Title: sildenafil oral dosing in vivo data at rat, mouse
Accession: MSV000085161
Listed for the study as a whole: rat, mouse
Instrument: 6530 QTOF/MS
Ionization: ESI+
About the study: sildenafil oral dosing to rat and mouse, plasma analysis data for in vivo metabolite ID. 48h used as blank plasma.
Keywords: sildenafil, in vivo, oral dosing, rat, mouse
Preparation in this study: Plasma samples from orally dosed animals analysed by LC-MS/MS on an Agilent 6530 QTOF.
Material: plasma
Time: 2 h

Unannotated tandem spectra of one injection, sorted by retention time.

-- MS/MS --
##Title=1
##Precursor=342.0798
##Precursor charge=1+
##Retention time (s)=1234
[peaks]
103.051 [7]
107.088 [10]
108.983 [6]
113.100 [9]
117.072 [10]
123.013 [6]
123.077 [5]
127.046 [5]
128.959 [6]
137.974 [7]
139.082 [5]
144.965 [23]
145.965 [10]
146.955 [8]
149.058 [7]
151.905 [5]
159.108 [7]
172.956 [100]
173.964 [9]
174.955 [66]
176.957 [6]
181.066 [6]

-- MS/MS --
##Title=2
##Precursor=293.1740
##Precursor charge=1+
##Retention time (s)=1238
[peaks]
105.039 [44]
105.069 [76]
106.070 [45]
107.086 [80]
109.100 [45]
123.083 [100]
124.079 [37]
132.060 [30]
134.896 [34]
136.928 [62]
137.012 [28]
149.089 [33]
152.904 [53]
153.108 [31]
155.121 [29]
157.100 [31]
163.121 [52]
168.087 [31]
176.086 [54]
188.894 [57]
196.879 [29]
220.044 [35]

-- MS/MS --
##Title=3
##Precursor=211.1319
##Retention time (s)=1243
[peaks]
102.040 [49]
105.067 [71]
107.078 [40]
108.047 [100]
108.994 [63]
109.060 [38]
110.069 [52]
110.954 [44]
111.084 [42]
114.951 [41]
116.988 [63]
119.017 [48]
120.952 [51]
121.975 [60]
131.045 [59]
132.078 [43]
133.107 [47]
153.065 [85]
155.084 [54]
156.070 [44]
171.103 [39]
174.950 [44]

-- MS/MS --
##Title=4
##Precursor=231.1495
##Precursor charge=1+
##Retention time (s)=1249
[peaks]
104.046 [70]
108.089 [24]
108.982 [45]
109.100 [29]
110.101 [32]
110.978 [66]
116.930 [36]
116.971 [24]
117.060 [47]
118.064 [55]
120.080 [53]
121.093 [27]
128.054 [28]
131.070 [50]
133.083 [26]
133.889 [26]
145.074 [33]
145.965 [44]
146.960 [100]
148.952 [41]
174.951 [86]
201.104 [49]

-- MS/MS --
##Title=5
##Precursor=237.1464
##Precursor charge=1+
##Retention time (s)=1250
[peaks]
103.000 [28]
103.032 [22]
105.069 [79]
107.071 [36]
110.093 [46]
111.042 [22]
114.978 [29]
115.051 [58]
116.993 [36]
117.066 [33]
118.924 [62]
119.084 [60]
121.064 [34]
122.059 [38]
123.077 [100]
124.086 [23]
137.058 [24]
137.091 [25]
139.053 [26]
141.046 [26]
148.898 [23]
193.076 [23]

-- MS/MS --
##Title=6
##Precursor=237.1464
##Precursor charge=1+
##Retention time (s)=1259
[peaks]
104.028 [16]
105.069 [44]
107.043 [12]
107.082 [33]
109.971 [13]
110.095 [12]
110.989 [15]
116.055 [17]
116.993 [14]
118.044 [16]
119.082 [13]
120.089 [19]
120.970 [14]
121.060 [18]
121.099 [27]
122.089 [12]
123.080 [100]
128.053 [12]
129.068 [16]
145.006 [20]
155.115 [20]
175.094 [12]

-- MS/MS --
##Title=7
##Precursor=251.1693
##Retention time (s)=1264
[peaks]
103.944 [20]
105.066 [100]
107.049 [25]
108.084 [29]
109.062 [36]
111.041 [29]
111.071 [33]
116.991 [66]
117.071 [69]
119.083 [29]
120.059 [19]
122.099 [27]
123.078 [29]
125.090 [32]
130.070 [62]
136.072 [36]
137.082 [22]
139.068 [22]
151.069 [22]
159.042 [19]
161.103 [19]
191.064 [19]

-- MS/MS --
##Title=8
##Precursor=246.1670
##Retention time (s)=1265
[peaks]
100.929 [100]
100.967 [51]
101.943 [63]
102.035 [56]
105.068 [26]
107.078 [49]
109.057 [56]
109.095 [46]
111.043 [43]
119.081 [26]
121.099 [61]
121.951 [27]
123.101 [44]
130.056 [42]
131.079 [55]
139.027 [32]
144.935 [30]
149.098 [27]
152.900 [41]
173.073 [43]
188.098 [27]
230.194 [53]

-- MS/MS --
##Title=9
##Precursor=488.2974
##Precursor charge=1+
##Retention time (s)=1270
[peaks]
112.083 [90]
123.079 [52]
123.129 [47]
124.096 [42]
131.088 [48]
149.053 [44]
155.057 [48]
165.095 [36]
199.146 [40]
206.873 [38]
225.130 [45]
279.804 [53]
294.921 [42]
307.092 [48]
328.797 [100]
353.213 [78]
408.269 [46]
410.257 [51]
417.035 [37]
429.282 [79]
441.218 [53]
472.288 [78]

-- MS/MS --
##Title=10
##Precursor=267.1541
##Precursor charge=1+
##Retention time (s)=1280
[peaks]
105.076 [62]
107.044 [37]
111.049 [31]
112.071 [37]
112.996 [34]
113.066 [31]
121.099 [33]
123.079 [46]
124.081 [41]
129.066 [46]
131.095 [31]
134.894 [100]
137.056 [47]
143.991 [30]
144.045 [57]
147.079 [45]
155.070 [33]
159.074 [34]
161.066 [35]
166.059 [33]
180.137 [29]
193.079 [40]

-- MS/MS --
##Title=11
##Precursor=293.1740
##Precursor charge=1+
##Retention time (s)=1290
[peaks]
100.942 [30]
101.059 [68]
111.078 [36]
112.964 [44]
114.943 [28]
119.090 [100]
120.082 [35]
123.085 [51]
128.060 [67]
131.086 [37]
131.108 [31]
132.080 [36]
133.098 [39]
135.079 [55]
144.049 [29]
145.099 [55]
147.087 [36]
172.959 [58]
191.137 [28]
193.092 [29]
205.119 [32]
216.915 [27]

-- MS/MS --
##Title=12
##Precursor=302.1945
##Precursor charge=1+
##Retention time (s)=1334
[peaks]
105.073 [71]
109.096 [51]
119.081 [36]
121.067 [100]
121.099 [59]
122.103 [30]
125.060 [82]
126.022 [35]
131.040 [30]
134.938 [44]
137.041 [31]
139.114 [32]
140.961 [37]
151.061 [37]
157.103 [38]
169.067 [31]
176.867 [27]
177.139 [39]
191.051 [43]
206.896 [47]
209.026 [27]
241.100 [30]

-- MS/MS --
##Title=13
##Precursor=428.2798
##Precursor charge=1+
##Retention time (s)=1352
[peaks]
105.068 [75]
109.099 [31]
117.069 [34]
119.088 [100]
121.099 [57]
129.066 [50]
131.085 [49]
133.103 [64]
145.099 [40]
147.121 [47]
155.084 [36]
157.103 [53]
159.116 [75]
171.116 [80]
185.131 [41]
187.148 [53]
197.132 [31]
199.147 [31]
211.142 [33]
225.159 [32]
251.181 [39]
253.184 [43]

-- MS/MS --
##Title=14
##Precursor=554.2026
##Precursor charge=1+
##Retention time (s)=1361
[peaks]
120.081 [49]
133.099 [56]
137.101 [100]
183.119 [55]
237.164 [63]
254.095 [67]
254.192 [57]
259.228 [40]
305.107 [45]
309.243 [42]
312.220 [48]
347.154 [50]
386.132 [59]
409.679 [75]
411.194 [50]
428.686 [39]
430.999 [56]
436.185 [68]
438.199 [66]
462.215 [45]
466.232 [52]
483.187 [73]

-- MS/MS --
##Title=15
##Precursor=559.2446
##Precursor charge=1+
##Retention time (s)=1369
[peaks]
129.067 [16]
149.996 [14]
285.034 [13]
325.105 [19]
345.122 [15]
379.164 [16]
381.178 [20]
399.152 [14]
407.155 [13]
426.175 [15]
427.185 [19]
434.203 [18]
437.713 [14]
438.198 [100]
438.322 [13]
439.200 [25]
463.202 [18]
466.210 [19]
482.196 [61]
482.297 [13]
502.257 [77]
503.262 [13]

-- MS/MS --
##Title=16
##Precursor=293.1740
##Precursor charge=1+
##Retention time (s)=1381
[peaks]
105.064 [81]
107.080 [40]
111.085 [44]
116.067 [40]
119.082 [33]
120.086 [52]
120.954 [38]
121.099 [40]
123.078 [100]
124.074 [53]
125.092 [46]
129.076 [32]
131.077 [66]
134.892 [81]
136.071 [48]
136.107 [34]
150.917 [45]
154.974 [35]
158.103 [45]
160.899 [28]
160.996 [55]
174.012 [43]

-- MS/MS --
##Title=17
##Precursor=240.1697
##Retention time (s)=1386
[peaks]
103.049 [22]
105.070 [97]
107.043 [20]
108.044 [23]
110.100 [89]
112.962 [31]
113.960 [26]
118.994 [37]
120.953 [18]
123.047 [32]
123.078 [29]
128.063 [24]
129.071 [30]
132.079 [24]
134.110 [17]
137.093 [16]
145.064 [24]
151.061 [35]
155.114 [100]
157.085 [18]
169.065 [18]
177.053 [25]

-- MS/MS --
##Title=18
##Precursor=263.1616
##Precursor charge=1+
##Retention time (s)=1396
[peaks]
105.068 [100]
106.001 [23]
106.074 [14]
106.986 [28]
113.964 [19]
117.073 [13]
120.085 [18]
123.078 [52]
133.065 [26]
133.930 [18]
136.072 [13]
138.919 [17]
140.915 [13]
143.067 [12]
144.941 [11]
152.056 [27]
153.067 [16]
158.090 [14]
168.087 [16]
188.901 [16]
208.112 [12]
247.020 [13]

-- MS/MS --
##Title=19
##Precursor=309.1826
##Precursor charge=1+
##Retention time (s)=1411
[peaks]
101.057 [23]
105.076 [37]
106.060 [43]
109.068 [28]
109.100 [49]
110.092 [33]
111.078 [31]
123.075 [100]
133.094 [30]
134.020 [33]
138.092 [36]
138.111 [21]
151.103 [33]
153.074 [37]
153.102 [20]
161.870 [21]
167.074 [33]
177.061 [36]
184.087 [25]
196.126 [24]
200.899 [23]
206.061 [54]

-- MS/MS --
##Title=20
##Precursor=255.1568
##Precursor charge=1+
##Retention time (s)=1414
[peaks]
105.070 [5]
107.084 [6]
108.984 [10]
109.065 [3]
111.041 [4]
115.056 [3]
119.083 [2]
120.951 [4]
121.060 [5]
121.094 [3]
123.084 [4]
129.066 [3]
135.081 [30]
136.085 [8]
144.961 [77]
145.070 [3]
145.964 [5]
146.958 [9]
172.955 [100]
173.071 [3]
173.953 [4]
174.956 [16]

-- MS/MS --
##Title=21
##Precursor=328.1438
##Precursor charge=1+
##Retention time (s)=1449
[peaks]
101.028 [100]
101.075 [26]
105.069 [20]
109.067 [28]
110.065 [26]
117.021 [32]
118.972 [40]
119.088 [27]
121.060 [21]
121.103 [28]
123.078 [57]
123.115 [22]
125.054 [26]
129.064 [37]
134.973 [21]
137.092 [28]
137.860 [23]
143.087 [21]
145.067 [26]
145.112 [30]
146.093 [24]
157.092 [62]

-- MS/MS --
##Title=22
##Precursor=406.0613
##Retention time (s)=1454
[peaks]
107.084 [41]
108.959 [32]
109.094 [21]
110.971 [59]
113.962 [100]
123.053 [47]
123.074 [27]
123.979 [37]
124.108 [23]
126.944 [72]
126.970 [33]
130.947 [36]
142.942 [33]
144.955 [27]
145.034 [23]
158.985 [20]
241.085 [26]
241.798 [22]
255.075 [32]
255.126 [24]
299.113 [67]
353.182 [21]

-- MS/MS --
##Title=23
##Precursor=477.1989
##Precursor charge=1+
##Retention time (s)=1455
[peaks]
121.096 [8]
123.982 [10]
126.026 [12]
161.095 [9]
174.937 [18]
213.165 [8]
237.114 [10]
237.159 [10]
239.097 [25]
239.163 [9]
254.085 [11]
255.128 [10]
255.206 [12]
256.106 [12]
283.119 [100]
283.217 [10]
284.128 [32]
311.155 [29]
312.157 [67]
313.163 [27]
331.084 [15]
333.083 [9]

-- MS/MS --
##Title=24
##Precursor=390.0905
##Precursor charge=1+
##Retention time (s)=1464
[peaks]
105.068 [31]
106.019 [17]
107.084 [34]
107.108 [20]
108.959 [23]
110.974 [59]
111.053 [24]
112.027 [14]
123.055 [100]
123.115 [25]
126.968 [34]
135.081 [37]
137.062 [13]
151.023 [30]
153.015 [20]
160.075 [17]
163.928 [20]
169.086 [26]
170.081 [18]
189.037 [34]
239.087 [20]
293.163 [23]

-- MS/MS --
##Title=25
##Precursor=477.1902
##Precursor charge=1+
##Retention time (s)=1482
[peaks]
105.068 [20]
125.052 [18]
131.078 [17]
136.052 [15]
137.000 [15]
149.126 [16]
150.087 [18]
171.082 [21]
184.118 [21]
209.125 [18]
239.137 [27]
254.076 [23]
269.158 [18]
283.123 [100]
284.122 [65]
285.115 [17]
311.152 [64]
312.157 [60]
313.169 [32]
313.239 [20]
323.242 [16]
331.085 [48]

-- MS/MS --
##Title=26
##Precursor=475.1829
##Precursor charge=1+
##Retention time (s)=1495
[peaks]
133.023 [5]
152.111 [5]
166.092 [12]
253.076 [5]
256.106 [9]
269.133 [7]
278.114 [5]
282.105 [5]
283.118 [100]
284.120 [30]
297.134 [5]
299.117 [22]
300.106 [7]
308.981 [7]
311.148 [64]
311.328 [6]
312.156 [46]
313.162 [12]
327.151 [6]
331.092 [5]
377.123 [22]
447.180 [23]

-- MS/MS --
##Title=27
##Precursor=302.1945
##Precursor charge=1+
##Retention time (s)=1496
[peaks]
100.078 [56]
105.068 [94]
106.033 [34]
107.082 [85]
111.039 [52]
111.083 [48]
116.932 [46]
116.974 [49]
119.068 [45]
121.010 [31]
121.056 [36]
121.098 [59]
122.066 [32]
123.083 [100]
123.110 [97]
130.081 [34]
140.926 [46]
149.095 [43]
150.981 [38]
181.095 [33]
185.091 [33]
230.142 [55]

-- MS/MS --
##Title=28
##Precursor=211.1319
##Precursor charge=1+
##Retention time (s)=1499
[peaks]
104.062 [55]
105.064 [52]
109.071 [100]
116.979 [35]
117.058 [43]
117.081 [22]
119.077 [41]
122.092 [21]
122.945 [55]
133.089 [27]
134.896 [80]
137.098 [46]
138.888 [52]
141.069 [24]
144.957 [20]
146.893 [37]
154.062 [70]
154.095 [25]
160.913 [39]
167.136 [23]
170.080 [52]
170.100 [39]

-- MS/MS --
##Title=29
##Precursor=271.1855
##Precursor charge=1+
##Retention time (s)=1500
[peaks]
100.931 [100]
105.071 [87]
107.084 [44]
109.100 [35]
111.046 [57]
111.077 [71]
115.996 [26]
117.059 [39]
119.084 [31]
120.948 [53]
121.042 [26]
121.100 [27]
123.081 [62]
132.994 [24]
133.094 [40]
134.886 [24]
144.958 [55]
152.901 [34]
164.869 [35]
172.955 [56]
174.964 [26]
240.179 [27]

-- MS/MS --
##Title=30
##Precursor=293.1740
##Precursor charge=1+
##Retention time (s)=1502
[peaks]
100.079 [42]
100.929 [49]
105.071 [95]
109.062 [50]
112.042 [73]
112.081 [55]
119.078 [100]
121.057 [70]
123.051 [64]
123.076 [64]
125.057 [53]
132.087 [47]
137.001 [47]
143.068 [85]
149.099 [46]
152.896 [86]
160.107 [40]
164.084 [40]
175.967 [37]
176.124 [63]
178.872 [44]
183.860 [40]

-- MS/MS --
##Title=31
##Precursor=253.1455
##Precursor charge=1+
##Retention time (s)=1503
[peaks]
100.932 [10]
105.068 [15]
108.987 [6]
111.040 [13]
116.991 [15]
117.060 [6]
121.067 [8]
129.068 [8]
130.081 [8]
131.081 [13]
135.083 [100]
136.084 [9]
137.093 [8]
142.073 [9]
143.083 [8]
144.960 [26]
144.994 [9]
155.068 [6]
161.082 [11]
172.956 [30]
176.103 [8]
178.842 [6]

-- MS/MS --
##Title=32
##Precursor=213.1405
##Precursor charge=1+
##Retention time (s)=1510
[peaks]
100.924 [60]
102.029 [44]
103.048 [100]
105.066 [56]
108.080 [55]
109.967 [52]
114.941 [74]
114.966 [38]
115.048 [46]
116.991 [45]
121.102 [71]
122.946 [34]
123.079 [75]
131.921 [88]
132.074 [35]
142.040 [69]
144.047 [77]
148.081 [41]
152.050 [35]
156.039 [63]
187.121 [90]
196.070 [45]

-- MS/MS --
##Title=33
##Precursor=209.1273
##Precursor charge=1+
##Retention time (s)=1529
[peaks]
103.000 [48]
105.062 [22]
108.063 [29]
109.097 [50]
116.979 [30]
117.017 [25]
118.920 [28]
120.964 [21]
122.057 [44]
125.057 [21]
128.053 [52]
129.928 [31]
130.051 [43]
133.090 [28]
134.890 [36]
149.062 [100]
162.966 [25]
164.091 [31]
165.044 [30]
181.038 [55]
182.045 [27]
182.086 [46]

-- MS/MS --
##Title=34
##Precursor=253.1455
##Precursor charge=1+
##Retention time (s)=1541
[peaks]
103.051 [36]
105.001 [33]
105.071 [71]
110.987 [44]
111.044 [34]
111.078 [47]
111.098 [31]
116.057 [30]
116.974 [36]
116.996 [31]
117.072 [73]
119.085 [63]
120.953 [48]
121.098 [29]
123.072 [42]
124.079 [47]
141.068 [34]
143.077 [38]
144.958 [53]
147.115 [42]
172.957 [100]
189.093 [43]

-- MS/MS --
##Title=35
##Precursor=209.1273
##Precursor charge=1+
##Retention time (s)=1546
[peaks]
101.973 [35]
102.999 [32]
104.065 [25]
105.028 [29]
105.069 [76]
105.097 [21]
115.053 [24]
116.987 [73]
118.056 [29]
120.075 [65]
121.093 [83]
121.152 [24]
123.085 [39]
129.075 [34]
130.075 [85]
132.063 [27]
133.053 [100]
145.066 [56]
166.066 [25]
167.023 [31]
167.075 [23]
180.085 [49]

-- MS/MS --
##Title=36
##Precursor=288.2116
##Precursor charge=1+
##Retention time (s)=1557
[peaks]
100.928 [32]
101.017 [25]
105.068 [100]
109.098 [88]
111.041 [41]
111.079 [63]
111.104 [29]
114.957 [35]
116.977 [27]
119.084 [71]
121.101 [65]
122.094 [30]
123.083 [44]
123.104 [25]
125.026 [35]
134.889 [25]
139.077 [34]
140.954 [24]
144.996 [37]
160.081 [37]
163.077 [27]
170.837 [28]

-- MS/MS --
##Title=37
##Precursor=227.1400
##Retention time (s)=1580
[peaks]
100.933 [56]
100.954 [39]
105.071 [53]
105.943 [24]
106.079 [16]
107.084 [14]
108.983 [53]
109.065 [23]
109.095 [17]
114.947 [44]
119.082 [12]
123.079 [56]
127.063 [14]
135.054 [16]
139.977 [15]
141.027 [13]
144.960 [100]
145.020 [12]
145.090 [14]
150.009 [13]
154.062 [13]
172.959 [26]

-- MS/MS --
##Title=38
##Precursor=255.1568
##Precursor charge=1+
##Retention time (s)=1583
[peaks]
100.963 [2]
105.069 [9]
107.071 [4]
108.983 [13]
109.057 [3]
109.086 [3]
120.956 [3]
121.025 [2]
121.102 [3]
123.075 [5]
128.057 [3]
131.080 [3]
135.994 [2]
138.965 [8]
144.961 [87]
145.062 [4]
145.961 [5]
146.958 [3]
172.956 [100]
173.072 [4]
173.105 [2]
174.951 [7]

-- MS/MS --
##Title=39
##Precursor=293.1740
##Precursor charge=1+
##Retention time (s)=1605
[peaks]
105.035 [23]
105.066 [100]
109.090 [28]
111.040 [28]
111.084 [22]
118.932 [13]
119.087 [21]
120.960 [22]
123.079 [45]
133.060 [13]
135.013 [19]
135.069 [22]
143.022 [22]
144.915 [19]
144.943 [16]
145.064 [18]
148.110 [22]
149.902 [22]
181.120 [13]
189.094 [13]
197.086 [13]
257.069 [22]

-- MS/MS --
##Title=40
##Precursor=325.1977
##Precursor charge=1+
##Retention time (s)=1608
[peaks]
105.073 [28]
107.090 [81]
110.068 [29]
119.083 [36]
123.078 [100]
128.866 [28]
135.077 [69]
136.885 [30]
151.908 [35]
152.072 [29]
154.009 [39]
154.104 [58]
163.115 [41]
172.948 [29]
173.099 [31]
175.994 [35]
179.094 [41]
181.029 [36]
184.825 [27]
237.141 [33]
239.094 [28]
255.147 [32]

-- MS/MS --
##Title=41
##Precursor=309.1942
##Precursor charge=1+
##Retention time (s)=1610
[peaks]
105.068 [78]
110.943 [25]
111.045 [33]
111.078 [77]
122.074 [30]
122.912 [41]
123.078 [100]
123.115 [30]
133.930 [30]
134.112 [24]
139.073 [25]
148.912 [26]
153.056 [34]
159.082 [37]
160.897 [24]
170.111 [26]
191.140 [44]
196.141 [24]
197.086 [37]
197.131 [52]
212.106 [36]
234.869 [29]

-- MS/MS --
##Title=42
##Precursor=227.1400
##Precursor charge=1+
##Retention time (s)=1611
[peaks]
100.930 [100]
100.952 [59]
104.955 [20]
105.073 [85]
106.030 [16]
107.044 [21]
107.089 [57]
108.984 [62]
109.065 [82]
117.063 [30]
119.088 [17]
120.042 [17]
120.952 [24]
121.097 [18]
122.832 [19]
122.970 [19]
123.083 [23]
131.075 [26]
134.890 [16]
144.958 [97]
153.011 [21]
172.960 [39]

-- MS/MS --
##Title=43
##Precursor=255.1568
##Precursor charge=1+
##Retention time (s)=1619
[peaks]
104.960 [3]
105.070 [4]
107.085 [5]
108.983 [12]
109.058 [4]
111.078 [4]
117.072 [4]
121.097 [4]
122.106 [3]
123.081 [8]
131.051 [3]
144.961 [100]
145.036 [5]
145.071 [4]
145.963 [6]
146.959 [3]
152.062 [5]
171.962 [3]
172.955 [91]
173.041 [5]
173.965 [4]
174.946 [6]

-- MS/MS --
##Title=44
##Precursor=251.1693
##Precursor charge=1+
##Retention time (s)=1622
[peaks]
102.062 [20]
102.995 [21]
105.069 [100]
106.078 [25]
109.060 [80]
111.082 [40]
119.083 [49]
120.057 [37]
121.064 [26]
123.079 [24]
125.081 [22]
134.893 [37]
136.932 [39]
137.058 [19]
137.092 [31]
144.089 [31]
149.088 [31]
150.107 [21]
152.903 [20]
159.097 [21]
161.127 [21]
178.079 [31]

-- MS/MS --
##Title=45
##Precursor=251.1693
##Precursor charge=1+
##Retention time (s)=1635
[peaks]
105.074 [100]
107.083 [94]
107.904 [66]
116.004 [30]
116.979 [85]
117.030 [34]
118.061 [38]
118.920 [50]
119.084 [82]
121.063 [73]
121.098 [42]
122.077 [54]
132.890 [33]
135.076 [46]
137.051 [28]
148.909 [63]
149.067 [40]
176.103 [40]
182.912 [35]
189.017 [37]
196.109 [51]
198.834 [30]

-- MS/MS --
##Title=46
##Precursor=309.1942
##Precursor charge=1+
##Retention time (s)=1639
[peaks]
105.071 [60]
107.083 [36]
108.057 [21]
109.059 [23]
109.097 [21]
112.966 [23]
118.918 [20]
119.084 [100]
123.081 [54]
124.079 [23]
125.055 [32]
133.098 [43]
135.079 [37]
135.985 [16]
136.931 [21]
147.104 [22]
149.062 [31]
152.905 [22]
155.075 [19]
167.076 [18]
251.987 [20]
271.740 [17]

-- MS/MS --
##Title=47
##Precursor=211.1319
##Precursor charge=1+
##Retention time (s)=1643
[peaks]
102.037 [31]
103.059 [37]
105.072 [97]
107.084 [29]
107.928 [52]
108.052 [54]
111.077 [73]
116.053 [54]
117.069 [53]
118.920 [45]
120.039 [40]
126.040 [47]
128.062 [100]
129.046 [64]
131.930 [61]
134.098 [59]
134.897 [58]
136.072 [63]
140.048 [66]
148.007 [30]
165.136 [29]
186.131 [74]

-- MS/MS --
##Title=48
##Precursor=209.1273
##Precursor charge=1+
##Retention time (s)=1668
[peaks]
102.997 [100]
105.072 [84]
105.121 [14]
107.054 [31]
108.073 [21]
109.135 [10]
112.073 [10]
116.986 [17]
118.932 [19]
119.004 [16]
119.094 [12]
120.018 [12]
122.058 [11]
122.077 [10]
123.078 [29]
134.096 [15]
136.101 [16]
141.060 [9]
146.120 [12]
166.116 [13]
167.072 [12]
179.076 [12]

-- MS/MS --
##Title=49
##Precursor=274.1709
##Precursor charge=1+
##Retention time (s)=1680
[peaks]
105.030 [93]
105.072 [50]
106.062 [26]
109.098 [21]
111.076 [30]
112.985 [28]
115.974 [23]
121.099 [51]
123.086 [26]
130.905 [27]
133.063 [35]
134.889 [59]
136.876 [28]
136.926 [97]
139.034 [23]
139.067 [26]
141.064 [27]
144.914 [39]
144.963 [100]
146.954 [25]
172.952 [73]
174.953 [38]

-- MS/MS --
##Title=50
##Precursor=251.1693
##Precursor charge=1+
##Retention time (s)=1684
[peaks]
103.033 [32]
105.068 [100]
106.070 [20]
110.101 [17]
111.074 [51]
115.051 [32]
116.062 [58]
116.993 [29]
119.080 [39]
123.073 [21]
129.067 [28]
132.942 [19]
134.891 [29]
135.012 [46]
136.888 [32]
142.077 [24]
145.093 [25]
148.088 [31]
160.110 [22]
173.104 [20]
179.065 [17]
224.146 [24]

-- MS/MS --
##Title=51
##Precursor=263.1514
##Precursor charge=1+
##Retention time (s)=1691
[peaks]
100.985 [27]
101.948 [39]
103.034 [26]
105.069 [79]
107.079 [25]
116.065 [48]
117.957 [26]
120.965 [35]
123.082 [54]
129.069 [61]
134.885 [25]
136.930 [40]
137.076 [27]
139.038 [23]
142.076 [30]
149.940 [26]
152.061 [100]
153.065 [76]
163.019 [23]
177.950 [31]
178.067 [25]
181.067 [66]

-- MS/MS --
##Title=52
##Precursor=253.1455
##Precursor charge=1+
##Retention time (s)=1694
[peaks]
100.932 [17]
103.052 [17]
105.065 [20]
109.068 [30]
109.104 [35]
110.019 [15]
111.039 [16]
111.073 [23]
115.052 [19]
116.993 [32]
118.054 [20]
119.078 [39]
123.078 [75]
128.062 [18]
133.105 [31]
133.908 [17]
135.006 [16]
136.073 [20]
144.962 [100]
161.096 [30]
172.954 [77]
183.112 [17]

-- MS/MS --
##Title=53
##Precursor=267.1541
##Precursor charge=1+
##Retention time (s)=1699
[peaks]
105.069 [100]
108.910 [19]
112.969 [19]
112.990 [14]
118.918 [20]
119.083 [45]
122.106 [21]
123.080 [33]
124.084 [24]
128.055 [21]
130.068 [26]
133.100 [21]
134.985 [18]
135.076 [28]
136.006 [22]
145.071 [17]
147.070 [15]
152.911 [21]
155.078 [31]
155.112 [15]
156.090 [14]
174.096 [18]

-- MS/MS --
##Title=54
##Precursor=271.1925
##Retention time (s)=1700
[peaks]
100.930 [47]
105.069 [83]
107.084 [100]
109.064 [61]
109.094 [48]
111.043 [85]
111.078 [61]
113.972 [42]
119.085 [29]
120.954 [74]
121.063 [28]
121.099 [34]
123.083 [58]
128.053 [37]
128.941 [28]
134.898 [31]
141.963 [28]
144.955 [40]
152.906 [47]
158.980 [45]
186.969 [39]
188.963 [47]

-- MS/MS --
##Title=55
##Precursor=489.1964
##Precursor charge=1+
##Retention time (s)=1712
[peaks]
123.080 [7]
128.960 [8]
166.089 [9]
213.073 [7]
241.065 [10]
249.172 [7]
250.181 [9]
254.083 [15]
255.117 [11]
269.128 [11]
283.116 [100]
283.216 [8]
284.120 [21]
297.136 [11]
299.113 [23]
311.152 [61]
312.148 [30]
377.123 [11]
391.252 [7]
461.192 [32]
462.190 [11]
463.207 [7]

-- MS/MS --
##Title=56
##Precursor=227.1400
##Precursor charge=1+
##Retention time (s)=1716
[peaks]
100.932 [45]
100.967 [13]
102.953 [25]
104.939 [12]
105.072 [48]
107.088 [15]
108.088 [12]
108.982 [53]
109.062 [23]
109.106 [24]
116.997 [12]
119.083 [23]
121.106 [51]
122.104 [17]
128.063 [21]
129.987 [12]
134.887 [12]
144.960 [100]
145.020 [11]
165.058 [13]
174.941 [11]
200.136 [10]

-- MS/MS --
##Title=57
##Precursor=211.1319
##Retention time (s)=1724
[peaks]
100.934 [44]
105.072 [93]
108.079 [40]
109.063 [100]
109.111 [19]
110.055 [33]
115.056 [26]
116.054 [25]
117.015 [12]
118.072 [14]
118.096 [14]
118.978 [11]
119.092 [13]
120.955 [88]
121.086 [14]
123.072 [12]
129.064 [16]
134.135 [15]
134.893 [19]
146.094 [11]
182.095 [25]
195.928 [18]

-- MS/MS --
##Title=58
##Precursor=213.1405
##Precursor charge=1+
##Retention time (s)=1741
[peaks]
105.078 [26]
109.065 [21]
113.939 [32]
114.032 [44]
116.014 [41]
120.955 [53]
122.057 [46]
122.951 [43]
123.077 [100]
129.073 [78]
130.060 [47]
131.928 [72]
134.928 [27]
135.085 [40]
140.050 [35]
140.901 [53]
143.082 [49]
157.079 [43]
158.051 [24]
164.971 [23]
167.038 [81]
196.049 [23]

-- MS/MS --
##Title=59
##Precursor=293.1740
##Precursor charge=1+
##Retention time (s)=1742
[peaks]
105.073 [68]
108.053 [29]
109.069 [74]
109.096 [54]
119.085 [55]
121.060 [28]
121.102 [28]
123.080 [74]
124.080 [62]
128.062 [31]
130.929 [28]
134.891 [100]
135.110 [41]
136.938 [27]
143.077 [30]
144.097 [40]
146.896 [90]
159.110 [33]
167.083 [55]
168.858 [29]
173.046 [31]
185.048 [34]

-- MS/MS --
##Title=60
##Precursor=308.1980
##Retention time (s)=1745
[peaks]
101.056 [18]
111.077 [20]
113.075 [16]
119.009 [14]
119.080 [16]
123.049 [35]
123.078 [34]
124.887 [20]
125.095 [19]
125.867 [18]
131.080 [43]
131.106 [22]
136.926 [37]
144.911 [17]
144.976 [15]
157.096 [31]
160.085 [15]
175.108 [15]
176.949 [15]
190.122 [15]
196.132 [100]
217.054 [16]

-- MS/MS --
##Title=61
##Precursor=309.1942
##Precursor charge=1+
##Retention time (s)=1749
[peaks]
105.075 [42]
107.080 [49]
109.064 [38]
109.091 [32]
111.078 [97]
114.091 [35]
121.099 [48]
122.062 [35]
123.078 [100]
123.108 [68]
125.062 [35]
130.920 [36]
133.098 [100]
145.057 [52]
145.094 [76]
148.978 [33]
151.041 [41]
159.079 [39]
197.138 [48]
199.079 [36]
204.858 [57]
205.892 [50]

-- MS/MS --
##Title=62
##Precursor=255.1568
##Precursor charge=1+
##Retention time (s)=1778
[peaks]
100.933 [3]
105.070 [10]
107.084 [6]
108.987 [11]
109.997 [3]
116.993 [3]
119.082 [7]
122.070 [3]
123.078 [5]
128.061 [4]
129.002 [2]
129.069 [3]
137.094 [3]
141.072 [3]
144.961 [100]
145.065 [5]
145.101 [3]
145.966 [5]
172.956 [89]
173.074 [3]
173.953 [4]
174.952 [4]

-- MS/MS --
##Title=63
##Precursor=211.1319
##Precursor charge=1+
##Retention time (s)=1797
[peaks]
100.933 [42]
105.065 [52]
105.950 [38]
107.079 [64]
109.066 [43]
109.094 [37]
114.026 [27]
115.052 [27]
120.064 [59]
122.948 [27]
123.078 [35]
131.932 [49]
134.895 [100]
136.073 [48]
138.953 [30]
139.051 [30]
141.064 [30]
142.088 [25]
156.092 [42]
167.068 [39]
168.078 [33]
187.035 [37]
